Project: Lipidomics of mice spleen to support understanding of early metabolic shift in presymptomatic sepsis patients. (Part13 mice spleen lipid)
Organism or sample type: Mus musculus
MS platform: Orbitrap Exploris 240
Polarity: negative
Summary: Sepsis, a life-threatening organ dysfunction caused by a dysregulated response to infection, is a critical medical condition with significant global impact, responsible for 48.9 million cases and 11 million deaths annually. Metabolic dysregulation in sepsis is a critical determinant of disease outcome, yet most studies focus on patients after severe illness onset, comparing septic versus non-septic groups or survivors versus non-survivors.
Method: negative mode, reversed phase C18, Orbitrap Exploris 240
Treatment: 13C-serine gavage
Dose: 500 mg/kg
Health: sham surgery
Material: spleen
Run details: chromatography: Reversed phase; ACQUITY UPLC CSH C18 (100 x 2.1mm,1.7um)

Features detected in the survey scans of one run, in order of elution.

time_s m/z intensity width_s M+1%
374 570.846 1.9e5 4 -
374 965.110 1.9e5 3 -
374 973.100 1.8e5 3 -
375 994.047 7.7e5 14 -
375 996.045 5.5e5 14 -
375 993.050 3.9e5 16 -
376 744.149 2.6e5 9 -
377 769.148 2.9e5 5 -
377 641.126 2.6e5 7 -
377 831.043 5.3e5 7 57
377 766.095 3.3e5 6 -
377 227.491 2.0e5 7 -
378 1367.352 7.1e5 6 -
378 742.155 4.2e5 8 -
378 868.048 3.4e5 7 -
378 832.118 3.3e5 4 67
378 743.152 3.3e5 7 -
378 781.066 2.0e5 6 -
379 1368.352 9.8e5 5 111
379 639.127 7.4e5 6 55
379 816.070 5.4e5 6 69
379 773.068 4.4e5 7 72
379 768.188 3.7e5 7 68
379 870.046 3.2e5 7 -
379 813.192 3.1e5 7 -
379 844.148 2.4e5 6 -
379 720.107 2.4e5 6 -
379 851.116 1.8e5 6 -
379 771.186 1.7e5 5 109
379 765.096 1.6e5 6 -
379 847.009 1.6e5 5 -
379 771.146 6.1e5 7 73
379 871.533 4.4e5 5 38
379 806.042 3.5e5 7 -
379 1421.263 3.1e5 4 78
379 842.147 2.6e5 6 -
379 767.096 2.4e5 7 -
379 841.071 2.3e5 5 -
379 849.118 2.2e5 7 -
379 754.178 2.1e5 9 -
380 755.175 8.4e5 7 70
380 807.042 4.2e5 5 -
380 894.547 3.5e5 7 63
380 751.162 3.3e5 7 -
380 869.049 2.9e5 7 -
380 857.130 2.4e5 6 -
380 879.078 2.1e5 4 -
380 773.203 1.9e5 7 -
380 878.129 1.9e5 9 -
380 835.049 1.7e5 5 -
380 816.531 1.6e5 5 -
380 963.078 8.1e5 10 74
380 956.517 2.6e5 7 -
380 846.010 2.6e5 7 -
380 843.151 2.2e5 7 -
381 942.022 6.1e5 10 72
381 853.134 5.3e5 6 65
381 897.153 3.3e5 7 -
381 931.146 3.3e5 10 -
381 235.926 3.0e5 18 -
381 1011.124 2.6e5 6 -
381 929.133 1.8e5 5 -
381 806.103 1.8e5 5 -
381 797.214 1.7e5 8 -
382 952.051 1.2e6 9 96
382 894.156 1.2e6 7 89
382 944.020 7.8e5 6 61
382 880.154 3.9e5 9 61
382 812.544 3.5e5 5 41
382 1020.015 3.4e5 5 -
382 1028.049 3.4e5 6 -
382 1030.048 3.0e5 7 76
382 997.047 1.6e5 7 -
382 933.125 1.1e6 10 84
382 1007.148 3.0e5 6 82
382 1022.020 1.7e5 5 -
383 1009.128 4.2e5 7 82
383 221.025 2.7e5 12 -
383 932.150 2.6e5 7 -
383 1018.020 1.9e5 6 -
383 870.185 1.7e5 7 68
383 1012.123 1.7e5 6 -
383 784.512 1.7e5 9 65
384 299.002 2.2e5 9 -
384 877.127 2.1e5 7 -
385 207.837 3.1e5 10 -
385 261.892 1.8e5 6 -
385 1102.068 1.6e5 6 90
386 219.845 5.8e5 8 -
386 221.842 4.3e5 7 -
386 493.242 2.1e5 9 -
386 255.822 1.6e5 9 -
386 256.955 4.3e5 10 -
386 205.840 3.2e5 8 -
386 341.048 2.6e5 9 -
386 215.868 2.3e5 8 -
387 210.950 5.1e5 12 -
387 769.148 2.4e5 5 59
387 780.042 2.0e5 5 52
387 778.044 1.7e5 4 63
390 772.145 7.9e5 6 -
390 764.513 2.6e5 3 -
391 831.043 6.8e5 6 -
391 896.081 4.1e5 3 -
391 742.155 4.0e5 5 -
391 866.162 2.5e5 5 -
391 570.846 1.8e5 13 -
392 771.145 9.0e5 5 -
392 863.162 7.6e5 8 -
392 869.046 7.5e5 5 146
392 1420.259 7.4e5 5 115
392 826.099 7.1e5 8 63
392 880.073 4.4e5 6 -
392 763.510 1.0e6 6 -
392 841.071 6.6e5 7 -
392 834.117 4.1e5 8 -
392 835.045 3.8e5 3 -
392 834.038 3.7e5 5 -
392 784.100 3.6e5 3 -
393 816.070 1.1e6 7 70
393 751.158 1.0e6 6 64
393 804.139 7.4e5 6 -
393 842.145 7.0e5 8 74
393 876.574 6.5e5 8 -
393 754.175 6.4e5 7 -
393 1423.257 6.4e5 6 75
393 842.072 6.2e5 6 -
393 613.130 5.0e5 7 -
393 227.495 4.5e5 8 -
393 819.140 4.0e5 5 -
394 595.182 1.5e6 6 -
394 203.074 1.2e6 7 -
394 868.046 1.1e6 6 -
394 662.109 1.1e6 5 64
394 773.142 6.6e5 7 76
394 871.045 5.8e5 6 -
394 781.066 4.6e5 5 -
394 569.087 4.5e5 7 -
394 567.088 1.1e6 5 -
394 611.132 9.3e5 7 -
394 878.075 8.1e5 6 78
394 612.132 6.5e5 5 -
395 832.091 9.6e5 8 -
395 201.071 6.3e5 7 -
395 440.889 5.0e5 8 -
395 768.188 4.6e5 6 -
395 227.491 4.2e5 4 -
396 849.117 5.3e5 10 -
396 590.197 5.4e5 3 -
396 1008.149 4.7e5 3 -
397 898.152 4.5e5 6 -
397 372.901 3.6e5 6 -
397 215.868 8.4e5 7 -
397 544.194 4.7e5 5 -
397 205.840 2.7e5 4 -
397 248.849 1.9e5 5 -
397 246.852 1.7e5 5 -
398 569.195 7.6e5 6 30
398 242.943 7.1e5 9 -
398 599.228 5.0e5 5 -
398 229.920 4.1e5 7 -
398 485.273 4.1e5 5 -
398 851.112 2.7e5 4 -
398 508.875 2.2e5 5 -
398 420.840 1.9e5 3 -
398 250.847 1.6e5 4 -
399 288.936 5.0e5 7 -
399 604.220 2.1e5 5 -
399 624.305 1.7e5 4 -
399 940.575 1.6e5 5 -
399 325.184 8.3e5 6 24
399 239.949 7.2e5 7 -
399 225.897 6.9e5 7 -
399 217.866 4.8e5 8 -
399 887.671 4.3e5 5 75
399 575.357 3.1e5 5 45
399 310.931 3.1e5 7 -
399 609.258 2.9e5 5 -
399 265.148 2.3e5 5 -
399 277.184 2.3e5 4 -
399 570.846 2.0e5 6 -
399 309.174 2.0e5 4 -
399 227.894 1.9e5 7 -
399 434.872 1.9e5 5 -
399 226.966 1.8e5 5 -
400 221.025 1.5e6 8 9
400 531.350 1.3e6 4 35
400 421.226 1.3e6 5 19
400 610.253 1.1e6 6 48
400 311.169 8.8e5 7 21
400 590.333 7.3e5 7 -
400 545.346 6.9e5 5 34
400 953.121 6.3e5 8 93
400 339.200 5.1e5 6 27
400 514.275 4.5e5 6 41
400 560.212 4.3e5 6 -
400 931.678 4.2e5 6 55
400 297.153 4.1e5 7 19
400 967.173 3.8e5 7 -
400 248.960 3.5e5 5 -
400 544.350 3.4e5 5 -
400 563.334 3.3e5 7 31
400 530.353 2.9e5 4 -
400 241.946 2.8e5 6 -
400 231.918 2.7e5 7 -
400 620.282 2.6e5 4 -
400 597.304 2.4e5 7 -
400 343.994 2.4e5 5 -
400 519.327 2.0e5 4 -
400 291.200 2.0e5 4 -
401 878.215 6.3e5 13 -
401 879.214 6.3e5 12 55
401 486.280 5.8e5 5 36
401 530.269 4.4e5 5 39
401 566.247 3.8e5 6 -
401 240.059 1.6e5 9 -
401 737.537 7.7e5 8 43
401 223.028 7.1e5 13 -
401 877.126 4.5e5 10 86
401 239.903 2.2e5 11 -
402 313.078 7.9e5 14 24
402 968.174 2.8e5 8 98
402 371.066 1.7e5 14 -
403 249.978 1.3e6 7 -
403 235.926 1.0e6 7 -
403 352.853 5.8e5 3 -
403 829.095 4.9e5 3 -
403 892.488 4.2e5 7 59
403 231.932 2.7e5 6 -
403 978.129 2.1e5 15 -
403 877.214 8.1e5 14 -
404 877.523 9.9e5 8 40
404 945.510 4.4e5 8 59
404 799.526 3.1e5 7 -
404 764.555 2.8e5 8 46
404 805.524 2.5e5 8 45
404 1013.496 2.4e5 8 38
404 491.359 1.9e5 12 40
404 831.527 1.8e5 8 77
404 961.482 1.8e5 6 61
404 1450.133 1.8e5 6 96
404 863.535 1.6e5 8 66
404 867.498 1.6e5 5 -
405 883.539 4.2e5 7 45
405 297.047 2.3e5 12 -
405 743.138 1.7e5 11 71
405 1007.480 1.6e5 7 60
407 799.137 2.3e5 15 68
407 803.195 2.2e5 8 66
407 933.126 6.2e5 9 64
407 962.079 6.0e5 6 76
407 909.551 5.0e5 7 53
407 952.051 3.1e5 7 83
407 977.133 2.2e5 12 -
407 853.135 2.2e5 4 59
407 840.531 2.1e5 8 50
407 802.128 1.9e5 11 -
407 880.153 1.6e5 5 71
408 826.559 1.7e5 10 54
409 948.178 3.2e5 25 -
409 738.507 4.6e5 8 47
409 976.132 3.6e5 11 -
409 980.517 3.5e5 8 48
409 966.103 3.2e5 22 75
409 820.064 2.2e5 12 42
409 818.066 2.1e5 14 -
409 1048.506 2.0e5 7 56
409 986.534 1.6e5 9 70
410 918.547 5.7e5 8 60
410 949.176 3.4e5 20 49
410 801.128 2.3e5 12 -
410 252.997 1.6e5 24 -
410 931.132 7.2e5 11 61
410 899.150 1.7e5 12 42
411 803.104 1.3e6 12 78
411 929.132 5.8e5 11 94
411 947.177 4.1e5 22 -
412 770.512 9.3e5 7 58
412 956.151 5.5e5 9 84
413 1011.129 6.4e5 9 51
413 1038.078 4.9e5 10 83
413 959.072 1.8e5 14 84
413 1028.050 6.8e5 9 84
413 1020.018 3.2e5 7 82
413 818.516 2.7e5 8 34
414 341.049 2.8e5 30 -
414 1018.022 2.6e5 7 83
414 261.892 2.2e5 25 -
414 956.073 2.1e5 11 79
415 958.072 2.3e5 17 -
416 207.837 3.5e5 22 -
416 205.840 3.6e5 22 -
418 810.527 1.8e5 9 57
419 782.637 1.4e6 8 46
419 1104.066 1.9e5 10 61
420 1083.157 2.0e5 13 79
420 1081.167 1.8e5 14 93
421 967.173 2.8e5 14 -
421 257.819 2.4e5 17 -
422 876.575 1.2e6 9 55
422 221.842 5.8e5 22 -
422 856.510 5.3e5 9 55
422 877.124 4.6e5 9 84
422 918.481 4.2e5 8 55
422 968.174 2.9e5 13 91
422 502.138 2.6e5 22 26
422 219.845 8.4e5 22 -
422 255.822 2.4e5 18 -
422 924.498 2.1e5 9 47
422 979.450 1.7e5 8 -
423 986.468 2.4e5 9 62
423 492.109 2.0e5 19 -
423 494.106 2.0e5 19 -
424 836.581 6.7e5 9 50
425 773.580 2.3e5 9 48
426 902.591 4.6e5 9 59
429 721.224 2.6e5 8 -
429 766.515 1.6e5 9 -
430 888.058 9.2e5 5 57
430 844.531 4.5e5 9 49
430 701.297 4.1e5 7 52
430 894.091 2.0e5 7 82
430 931.201 2.0e5 7 68
430 886.060 6.5e5 5 73
430 859.198 4.7e5 7 79
430 710.193 3.1e5 7 53
430 901.245 2.2e5 7 72
431 916.146 1.3e6 8 72
431 720.222 5.0e5 8 -
431 815.232 3.5e5 7 66
431 730.250 3.0e5 8 51
431 722.220 3.0e5 7 43
431 920.165 2.6e5 8 75
431 906.502 2.2e5 9 -
431 952.052 2.2e5 7 59
431 854.138 2.0e5 5 65
431 959.099 2.0e5 7 52
431 904.125 1.8e5 7 -
431 853.134 1.6e5 8 -
432 933.134 2.9e5 7 64
432 946.071 2.3e5 8 -
432 947.073 2.3e5 7 -
432 938.176 2.1e5 6 69
432 1008.148 2.1e5 9 -
432 863.161 5.3e5 10 73
432 956.101 3.3e5 8 82
432 948.069 3.0e5 7 64
432 931.145 2.5e5 9 74
432 937.177 2.2e5 7 -
433 930.199 2.1e5 8 -
433 943.507 1.7e5 7 70
434 1083.494 3.6e5 7 55
434 736.492 3.5e5 8 45
434 893.155 1.3e6 11 85
434 817.158 1.1e6 9 -
434 818.158 9.0e5 9 -
434 819.157 7.7e5 9 46
434 585.328 5.4e5 16 51
434 803.103 4.2e5 8 -
434 804.105 3.6e5 8 75
434 1021.522 3.2e5 7 54
434 1001.519 2.0e5 7 67
435 953.536 1.3e6 7 52
435 1015.507 7.0e5 7 55
435 727.107 5.9e5 9 62
436 801.126 2.8e5 7 81
436 231.932 2.1e5 16 -
437 371.066 3.1e5 9 37
438 223.028 6.6e5 12 -
438 1027.230 3.2e5 6 86
438 765.517 2.7e5 9 -
438 940.540 2.0e5 11 -
438 239.060 7.2e5 12 -
438 877.214 4.3e5 12 86
438 297.047 3.9e5 9 23
438 1086.475 2.6e5 10 -
438 1017.485 2.2e5 7 65
438 1085.474 1.7e5 10 -
439 816.531 8.1e5 10 45
439 493.242 5.7e5 19 -
439 910.522 2.6e5 10 56
439 892.464 2.2e5 9 53
439 946.492 1.7e5 9 56
440 956.517 1.2e6 10 55
440 962.533 4.3e5 11 -
440 830.494 3.8e5 9 49
440 1031.536 1.9e5 10 63
440 803.196 9.5e5 9 74
440 1024.504 5.2e5 11 58
440 890.251 2.9e5 6 71
440 884.518 2.7e5 10 -
440 1092.493 1.7e5 12 -
441 878.522 3.7e5 10 45
441 843.549 3.4e5 11 -
441 207.976 2.6e5 16 -
441 889.251 2.6e5 7 -
441 967.173 2.3e5 11 -
441 491.359 2.2e5 13 43
441 760.513 2.0e5 15 61
442 911.571 2.9e5 7 58
